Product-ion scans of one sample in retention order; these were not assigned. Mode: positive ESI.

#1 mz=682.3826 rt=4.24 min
(119.0854 | 8)
(133.0646 | 7)
(237.1624 | 9)
(279.1171 | 5)
(307.1149 | 8)
(411.1846 | 7)
(441.1879 | 10)
(531.2627 | 11)
(545.2463 | 11)
(641.2764 | 100)
(665.3494 | 66)
(682.3762 | 20)

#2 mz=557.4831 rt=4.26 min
(207.0252 | 28)
(223.0607 | 53)
(224.0642 | 56)
(281.0525 | 64)
(282.0506 | 97)
(297.0838 | 26)
(298.0811 | 36)
(300.0766 | 28)
(355.0651 | 21)
(356.0678 | 67)
(371.1040 | 50)
(372.1112 | 100)
(373.1047 | 18)
(413.2561 | 25)
(413.2740 | 24)
(419.4203 | 23)
(437.4326 | 32)
(437.4479 | 26)
(475.2537 | 19)
(522.4073 | 18)
(539.4948 | 32)
(540.4078 | 32)

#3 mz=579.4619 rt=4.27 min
(301.1407 | 81)
(544.4785 | 4)
(561.4888 | 6)
(562.4920 | 13)
(579.4557 | 100)

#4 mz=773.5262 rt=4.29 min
(184.0746 | 5)
(197.0785 | 2)
(301.1396 | 3)
(383.1474 | 3)
(383.3247 | 4)
(413.2655 | 10)
(429.1018 | 2)
(430.0939 | 4)
(448.1104 | 2)
(495.2657 | 3)
(503.1765 | 1)
(691.3998 | 4)
(700.2972 | 1)
(713.2950 | 2)
(713.3909 | 2)
(713.4854 | 2)
(732.2405 | 3)
(738.2108 | 1)
(755.5118 | 2)
(755.5436 | 12)
(756.1342 | 2)
(773.5298 | 100)

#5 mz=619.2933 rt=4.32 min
(117.0093 | 2)
(305.0910 | 1)
(339.2458 | 1)
(361.1389 | 1)
(361.1599 | 2)
(417.2169 | 1)
(451.1034 | 1)
(456.3565 | 1)
(473.2859 | 1)
(533.2239 | 2)
(563.2267 | 4)
(583.4617 | 1)
(589.2827 | 13)
(617.5416 | 1)
(619.2947 | 100)

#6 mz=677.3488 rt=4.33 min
(59.0630 | 5)
(616.1747 | 8)
(617.1806 | 100)
(677.3455 | 86)

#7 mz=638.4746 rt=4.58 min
(301.1394 | 11)
(621.3104 | 100)

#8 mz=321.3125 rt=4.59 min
(71.0904 | 1)
(81.0817 | 1)
(83.0854 | 3)
(98.9709 | 1)
(149.0225 | 12)
(200.9653 | 3)
(205.1900 | 5)
(219.1758 | 7)
(303.2169 | 4)
(303.2870 | 2)
(321.3124 | 100)

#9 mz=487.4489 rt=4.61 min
(59.0632 | 42)
(97.0780 | 23)
(131.0871 | 6)
(133.0986 | 3)
(137.0972 | 5)
(169.1027 | 5)
(187.1447 | 5)
(197.1232 | 5)
(199.1536 | 6)
(209.0769 | 9)
(247.0755 | 2)
(301.1364 | 5)
(301.1523 | 7)
(349.2489 | 6)
(427.2427 | 11)
(427.2581 | 50)
(452.4033 | 11)
(469.3481 | 23)
(469.3673 | 34)
(487.4452 | 100)

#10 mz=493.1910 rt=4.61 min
(102.1284 | 9)
(103.1307 | 2)
(131.0823 | 1)
(141.0723 | 1)
(159.0788 | 6)
(187.0307 | 2)
(205.0394 | 3)
(215.1474 | 1)
(223.0534 | 19)
(241.0591 | 4)
(271.2142 | 1)
(279.1184 | 4)
(287.0349 | 1)
(305.0401 | 4)
(335.1785 | 3)
(343.0825 | 1)
(377.0931 | 3)
(433.1591 | 4)
(437.1340 | 2)
(474.1422 | 1)
(476.3129 | 2)
(493.1926 | 100)

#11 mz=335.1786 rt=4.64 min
(57.0777 | 2)
(128.9469 | 2)
(131.0862 | 3)
(149.0245 | 19)
(159.0744 | 2)
(213.1712 | 7)
(215.1372 | 2)
(223.0423 | 5)
(223.0549 | 3)
(243.1695 | 16)
(243.1794 | 8)
(256.9633 | 11)
(261.1382 | 4)
(271.2114 | 28)
(277.1315 | 4)
(279.1126 | 8)
(279.1250 | 12)
(283.1426 | 6)
(283.1605 | 5)
(300.2174 | 1)
(335.1778 | 100)

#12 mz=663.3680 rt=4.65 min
(59.0623 | 2)
(400.9827 | 6)
(401.9789 | 3)
(478.0478 | 3)
(489.0459 | 3)
(495.2676 | 3)
(540.0754 | 3)
(552.0669 | 2)
(555.1054 | 2)
(565.2589 | 2)
(586.3184 | 2)
(603.4595 | 2)
(605.3022 | 2)
(605.3168 | 2)
(605.4496 | 2)
(621.2923 | 8)
(621.3073 | 2)
(621.3315 | 5)
(622.2939 | 2)
(628.1452 | 3)
(661.2266 | 2)
(663.3672 | 100)

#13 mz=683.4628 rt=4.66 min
(510.1892 | 11)
(511.1886 | 13)
(566.2589 | 8)
(567.2581 | 14)
(622.3139 | 17)
(623.3192 | 100)
(683.4596 | 34)

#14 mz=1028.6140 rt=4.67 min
(565.2462 | 8)
(621.3099 | 100)
(638.3372 | 41)
(1028.6149 | 18)

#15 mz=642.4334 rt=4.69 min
(512.1937 | 10)
(513.1975 | 11)
(568.2542 | 5)
(569.2605 | 12)
(624.3184 | 5)
(625.3215 | 100)

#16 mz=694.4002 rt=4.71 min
(74.0976 | 11)
(579.5319 | 19)
(621.3071 | 6)
(622.3093 | 2)
(694.3978 | 100)

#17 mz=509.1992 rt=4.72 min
(205.0396 | 9)
(223.0524 | 93)
(241.0626 | 13)
(279.1153 | 19)
(297.1244 | 9)
(397.0623 | 22)
(453.1217 | 100)

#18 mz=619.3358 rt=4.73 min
(339.2405 | 41)
(431.1355 | 46)
(509.1645 | 50)
(509.1884 | 100)

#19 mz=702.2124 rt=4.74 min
(207.0325 | 6)
(223.0633 | 24)
(266.9997 | 17)
(281.0521 | 28)
(297.0831 | 18)
(315.0931 | 5)
(341.0181 | 41)
(355.0710 | 94)
(371.1025 | 96)
(429.0898 | 69)
(445.1212 | 66)
(519.1388 | 6)
(644.2979 | 4)
(651.1450 | 4)
(667.1779 | 25)
(685.1910 | 4)
(702.2152 | 100)

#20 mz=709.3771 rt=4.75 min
(88.1130 | 100)
(89.1158 | 19)
(621.3149 | 5)

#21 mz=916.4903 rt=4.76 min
(509.1857 | 5)
(565.2476 | 11)
(621.3107 | 100)
(638.3354 | 35)
(916.4886 | 7)

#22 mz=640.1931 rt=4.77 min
(454.1264 | 5)
(455.1291 | 5)
(510.1892 | 15)
(511.1918 | 22)
(566.2514 | 8)
(567.2543 | 23)
(622.3137 | 14)
(623.3162 | 100)

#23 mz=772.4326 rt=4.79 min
(184.0728 | 4)
(509.1836 | 9)
(565.2449 | 12)
(621.3087 | 100)
(638.3333 | 44)
(772.4297 | 6)

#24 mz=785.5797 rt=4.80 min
(184.0724 | 14)
(185.0755 | 2)
(517.1380 | 1)
(643.2914 | 19)
(683.2058 | 1)
(683.2376 | 5)
(725.2912 | 10)
(767.5789 | 10)
(785.5850 | 100)

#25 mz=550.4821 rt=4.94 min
(88.1133 | 26)
(165.0904 | 14)
(318.1066 | 4)
(429.3651 | 6)
(429.3797 | 6)
(487.4597 | 4)
(490.2594 | 23)
(497.4429 | 17)
(515.3380 | 4)
(515.4357 | 16)
(515.4603 | 8)
(532.2866 | 4)
(532.4169 | 8)
(532.4498 | 9)
(532.5182 | 5)
(533.1955 | 4)
(533.2704 | 5)
(533.4016 | 12)
(533.4282 | 10)
(533.4828 | 8)
(533.5247 | 4)
(550.4794 | 100)

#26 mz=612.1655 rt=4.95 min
(207.0305 | 9)
(223.0638 | 17)
(266.9986 | 10)
(281.0511 | 80)
(297.0831 | 35)
(299.0623 | 11)
(355.0701 | 86)
(371.1004 | 40)
(373.0783 | 6)
(595.1336 | 23)
(612.1637 | 100)

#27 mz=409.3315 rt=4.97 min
(71.0862 | 6)
(149.0223 | 88)
(150.0264 | 41)
(165.0909 | 5)
(167.0337 | 8)
(168.0357 | 12)
(261.1494 | 4)
(262.1501 | 7)
(279.1538 | 8)
(280.1602 | 7)
(280.1762 | 6)
(307.2308 | 5)
(321.2392 | 7)
(391.3099 | 10)
(392.2869 | 100)
(409.3313 | 39)

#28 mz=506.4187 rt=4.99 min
(59.0689 | 6)
(74.0969 | 5)
(88.1123 | 100)
(149.0413 | 6)
(377.0965 | 9)
(446.3679 | 14)
(446.3937 | 6)
(448.4005 | 7)
(448.4155 | 10)
(489.3325 | 10)
(489.3568 | 8)
(506.4250 | 74)

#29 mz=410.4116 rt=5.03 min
(58.0745 | 5)
(59.0635 | 26)
(71.0836 | 7)
(86.0954 | 8)
(113.1382 | 4)
(132.1218 | 23)
(132.1408 | 13)
(149.0215 | 61)
(150.0195 | 22)
(150.0309 | 15)
(151.0271 | 32)
(167.0293 | 11)
(168.0375 | 19)
(169.0440 | 8)
(280.1644 | 10)
(281.1651 | 14)
(392.3514 | 18)
(393.2747 | 12)
(393.2963 | 85)
(393.3812 | 32)
(410.4123 | 100)

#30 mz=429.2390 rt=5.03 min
(88.1090 | 1)
(89.1134 | 1)
(165.0934 | 10)
(175.1082 | 1)
(205.1143 | 2)
(341.0106 | 2)
(380.3708 | 1)
(429.2426 | 100)

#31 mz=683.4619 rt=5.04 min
(59.0637 | 4)
(301.1439 | 1)
(370.3396 | 1)
(405.3805 | 1)
(500.4391 | 1)
(510.1744 | 2)
(511.1982 | 2)
(563.2957 | 1)
(566.2316 | 1)
(567.2800 | 5)
(579.5211 | 2)
(622.3109 | 1)
(623.3193 | 11)
(623.4119 | 4)
(623.4348 | 7)
(624.4376 | 3)
(642.2896 | 3)
(666.3405 | 1)
(666.4698 | 2)
(683.4670 | 100)

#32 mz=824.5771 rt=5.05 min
(184.0719 | 15)
(806.5686 | 74)
(824.5781 | 100)

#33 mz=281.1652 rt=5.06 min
(123.0351 | 5)
(149.0214 | 53)
(150.0258 | 77)
(151.0273 | 100)
(205.0862 | 4)
(206.0886 | 8)
(207.0919 | 15)
(281.1653 | 24)

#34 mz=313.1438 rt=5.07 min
(91.0541 | 84)
(149.0224 | 100)
(205.0843 | 39)
(239.0651 | 9)
(313.1446 | 39)

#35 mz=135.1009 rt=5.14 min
(73.0661 | 100)
(89.0611 | 43)
(117.0937 | 11)
(135.1013 | 96)

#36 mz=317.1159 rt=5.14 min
(86.0984 | 8)
(98.9733 | 5)
(256.9609 | 21)
(257.1448 | 2)
(257.2433 | 1)
(258.2527 | 2)
(300.2550 | 3)
(317.1149 | 100)

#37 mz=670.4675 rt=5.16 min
(119.0858 | 12)
(239.2293 | 6)
(239.2449 | 5)
(279.0943 | 5)
(385.2972 | 32)
(501.3580 | 20)
(519.3605 | 58)
(533.4883 | 4)
(617.5068 | 8)
(653.1244 | 4)
(653.4517 | 98)
(653.4945 | 14)
(670.4742 | 100)

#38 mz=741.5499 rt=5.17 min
(184.0760 | 4)
(350.3413 | 5)
(364.2716 | 3)
(622.4747 | 12)
(681.5104 | 4)
(681.5515 | 70)
(682.4456 | 4)
(699.5536 | 4)
(723.5101 | 26)
(741.5413 | 100)

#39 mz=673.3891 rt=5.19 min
(59.0667 | 23)
(184.0716 | 100)
(207.0337 | 16)
(415.0443 | 8)
(416.0456 | 8)
(434.0359 | 23)
(548.0181 | 35)
(638.0920 | 47)
(673.3967 | 62)

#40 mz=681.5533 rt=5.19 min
(468.4674 | 1)
(474.4651 | 1)
(492.4881 | 1)
(498.4840 | 9)
(509.1866 | 2)
(565.2545 | 1)
(621.3072 | 9)
(622.4724 | 21)
(664.4736 | 1)
(681.5506 | 100)

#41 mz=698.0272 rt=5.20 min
(514.4588 | 69)
(515.4607 | 20)
(638.4506 | 100)
(639.4544 | 40)
(698.0248 | 10)

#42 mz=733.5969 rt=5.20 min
(184.0719 | 23)
(675.5406 | 100)
(733.5893 | 25)

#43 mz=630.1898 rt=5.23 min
(207.0315 | 7)
(223.0645 | 24)
(266.9916 | 13)
(281.0471 | 9)
(281.0609 | 6)
(297.0772 | 9)
(297.0950 | 4)
(299.0794 | 4)
(341.0116 | 9)
(341.0299 | 3)
(352.3520 | 5)
(355.0700 | 56)
(355.0963 | 3)
(356.0704 | 3)
(357.0691 | 8)
(371.1025 | 65)
(425.3914 | 3)
(429.1062 | 6)
(445.1168 | 13)
(571.3489 | 3)
(571.3765 | 31)
(630.1902 | 100)

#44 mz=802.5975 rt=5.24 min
(184.0726 | 18)
(784.5851 | 100)
(802.5953 | 78)

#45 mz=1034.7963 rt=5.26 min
(413.2688 | 27)
(414.2521 | 5)
(414.2696 | 25)
(638.4614 | 8)
(643.2751 | 5)
(643.2999 | 27)
(644.2860 | 34)
(644.3176 | 10)
(697.5217 | 100)
(698.5078 | 5)
(698.5422 | 4)
(822.5140 | 12)
(824.5554 | 4)
(981.7328 | 6)
(1003.9308 | 5)
(1014.4941 | 8)
(1017.6031 | 5)

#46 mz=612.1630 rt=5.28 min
(207.0307 | 13)
(223.0628 | 29)
(266.9990 | 6)
(281.0509 | 100)
(297.0820 | 68)
(299.0618 | 11)
(355.0701 | 85)
(371.1007 | 6)
(373.0799 | 9)
(595.1358 | 31)
(612.1635 | 78)

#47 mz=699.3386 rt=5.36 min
(119.0833 | 23)
(184.0697 | 65)
(301.1333 | 14)
(516.4749 | 76)
(595.1790 | 30)
(617.0948 | 31)
(639.1406 | 37)
(639.1669 | 92)
(640.4458 | 100)
(654.4439 | 43)
(657.1644 | 43)
(664.4942 | 32)
(682.3860 | 11)
(697.5190 | 11)

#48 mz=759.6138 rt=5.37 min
(184.0723 | 23)
(701.5573 | 100)

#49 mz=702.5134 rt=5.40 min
(184.0728 | 100)
(185.0759 | 32)
(684.5515 | 9)
(700.3251 | 5)

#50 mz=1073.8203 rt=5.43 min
(664.4525 | 4)
(664.4745 | 13)
(723.5421 | 100)
(724.5246 | 4)
(1073.8154 | 65)

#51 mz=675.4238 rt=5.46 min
(184.0730 | 39)
(675.4233 | 100)

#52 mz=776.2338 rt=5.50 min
(207.0324 | 4)
(223.0636 | 15)
(266.9989 | 11)
(281.0515 | 35)
(297.0835 | 16)
(341.0189 | 30)
(355.0710 | 70)
(371.1019 | 89)
(389.1116 | 8)
(415.0357 | 7)
(429.0899 | 49)
(445.1219 | 56)
(503.1086 | 37)
(519.1414 | 14)
(741.1968 | 39)
(776.2332 | 100)

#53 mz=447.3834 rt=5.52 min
(57.0724 | 9)
(71.0879 | 14)
(85.1024 | 14)
(141.1626 | 18)
(149.0214 | 50)
(165.0914 | 30)
(166.0974 | 7)
(167.0301 | 5)
(205.1242 | 6)
(289.1818 | 20)
(307.1935 | 17)
(405.3644 | 9)
(429.3690 | 100)
(430.3347 | 5)
(430.3744 | 10)

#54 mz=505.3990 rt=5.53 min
(59.0616 | 39)
(115.0870 | 3)
(149.0428 | 2)
(193.1338 | 4)
(392.2861 | 3)
(430.3523 | 7)
(470.3860 | 7)
(505.3983 | 100)

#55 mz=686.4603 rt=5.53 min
(149.0217 | 25)
(167.0325 | 8)
(205.0853 | 5)
(279.1581 | 34)
(391.2834 | 100)

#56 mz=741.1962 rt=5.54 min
(147.0679 | 8)
(184.0734 | 9)
(221.0863 | 23)
(281.0457 | 90)
(355.0655 | 6)
(355.0772 | 40)
(429.0872 | 42)
(445.1225 | 14)
(503.0861 | 37)
(503.1051 | 100)
(528.4675 | 8)
(652.4745 | 13)
(653.4663 | 13)
(711.5325 | 90)
(712.5442 | 58)
(712.5690 | 47)
(723.5400 | 18)

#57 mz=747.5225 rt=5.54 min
(184.0721 | 22)
(301.1413 | 4)
(689.5568 | 100)
(747.5168 | 6)

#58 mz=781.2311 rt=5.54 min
(184.0722 | 100)
(282.0544 | 7)
(283.0511 | 9)
(285.0455 | 8)
(343.0152 | 10)
(356.0824 | 10)
(357.0667 | 18)
(358.0682 | 14)
(359.0636 | 13)
(372.0999 | 11)
(373.0989 | 25)
(374.1004 | 22)
(375.1049 | 9)
(431.0854 | 9)
(432.0866 | 8)
(447.1171 | 17)
(448.1185 | 11)
(449.1237 | 10)
(450.1251 | 9)
(504.1053 | 7)
(712.5247 | 7)
(746.1946 | 23)

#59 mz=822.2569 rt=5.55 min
(59.0624 | 6)
(184.0740 | 8)
(355.0762 | 1)
(371.1136 | 1)
(638.4952 | 3)
(711.5228 | 6)
(711.5552 | 2)
(711.5928 | 3)
(712.5363 | 4)
(763.4771 | 7)
(804.5846 | 7)
(822.2555 | 100)

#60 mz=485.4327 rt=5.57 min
(59.0622 | 22)
(256.2528 | 2)
(425.3427 | 4)
(485.4379 | 100)

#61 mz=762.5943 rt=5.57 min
(184.0727 | 23)
(621.4868 | 26)
(704.5204 | 100)
(745.5662 | 4)

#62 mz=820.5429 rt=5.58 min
(59.0629 | 1)
(184.0708 | 1)
(489.2190 | 1)
(637.4745 | 8)
(637.5181 | 2)
(689.5751 | 1)
(711.5460 | 1)
(760.4481 | 1)
(761.4136 | 2)
(761.4708 | 10)
(762.6147 | 1)
(785.5468 | 1)
(785.5903 | 1)
(802.5737 | 1)
(817.9076 | 1)
(820.5431 | 100)

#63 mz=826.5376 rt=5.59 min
(184.0725 | 5)
(643.4723 | 9)
(767.4647 | 11)
(808.5858 | 27)
(826.5424 | 100)

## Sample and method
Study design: Serum from people with fatty liver disease (NAFLD/NASH) was collected at baseline and after 1 and 12 months of subcutaneous leptin treatment. The study asks how the serum metabolome changes during leptin administration.
Run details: method: positive mode QTOF; run type: pooled QC
Data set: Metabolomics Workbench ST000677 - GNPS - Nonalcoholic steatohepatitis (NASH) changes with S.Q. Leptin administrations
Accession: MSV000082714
